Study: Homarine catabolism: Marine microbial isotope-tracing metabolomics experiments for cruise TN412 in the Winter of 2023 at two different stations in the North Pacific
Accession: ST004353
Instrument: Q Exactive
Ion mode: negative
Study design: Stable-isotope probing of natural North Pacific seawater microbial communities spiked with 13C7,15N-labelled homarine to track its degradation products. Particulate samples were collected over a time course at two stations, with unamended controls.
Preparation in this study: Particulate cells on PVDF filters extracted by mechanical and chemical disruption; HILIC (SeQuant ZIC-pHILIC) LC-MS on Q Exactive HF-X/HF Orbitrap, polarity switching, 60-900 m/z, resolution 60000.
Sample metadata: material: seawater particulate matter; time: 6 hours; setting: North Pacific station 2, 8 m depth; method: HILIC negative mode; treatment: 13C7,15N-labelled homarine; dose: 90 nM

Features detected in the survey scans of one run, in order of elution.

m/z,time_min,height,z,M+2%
147.055,4.16,5.0e4,-,-
149.054,4.16,4.7e4,-,-
154.061,4.16,4.5e4,-,-
223.073,4.16,4.2e4,-,-
134.071,4.17,2.4e5,-,-
169.051,4.17,7.3e4,-,-
140.046,4.17,7.1e4,-,-
199.073,4.17,6.6e4,-,-
85.040,4.17,6.0e4,-,-
189.089,4.17,5.1e4,-,-
165.041,4.17,4.5e4,-,-
229.084,4.17,4.1e4,-,-
73.016,4.20,6.3e4,-,-
170.996,4.23,6.0e4,-,-
188.093,4.25,1.0e5,-,-
187.073,4.25,6.4e4,-,-
97.003,4.25,4.2e4,-,-
171.138,4.26,4.9e4,-,-
239.105,4.31,6.8e4,-,-
243.100,4.31,6.2e4,-,-
93.020,4.31,5.5e4,-,-
158.035,4.31,5.0e4,-,-
110.071,4.31,4.9e4,-,-
112.051,4.33,5.6e4,-,-
61.116,4.33,4.7e4,-,-
96.044,4.33,4.7e4,-,-
110.975,4.34,1.1e5,-,-
200.057,4.34,5.9e4,-,-
158.054,4.34,4.9e4,-,-
325.184,4.34,4.4e4,-,-
249.098,4.34,4.4e4,-,-
135.067,4.36,2.9e5,-,-
121.040,4.36,2.1e5,-,-
160.051,4.36,1.4e5,-,-
148.062,4.36,1.1e5,-,-
164.082,4.36,9.6e4,-,-
201.078,4.36,9.6e4,-,-
95.060,4.36,9.4e4,-,-
176.082,4.36,8.8e4,-,-
193.073,4.36,7.1e4,-,-
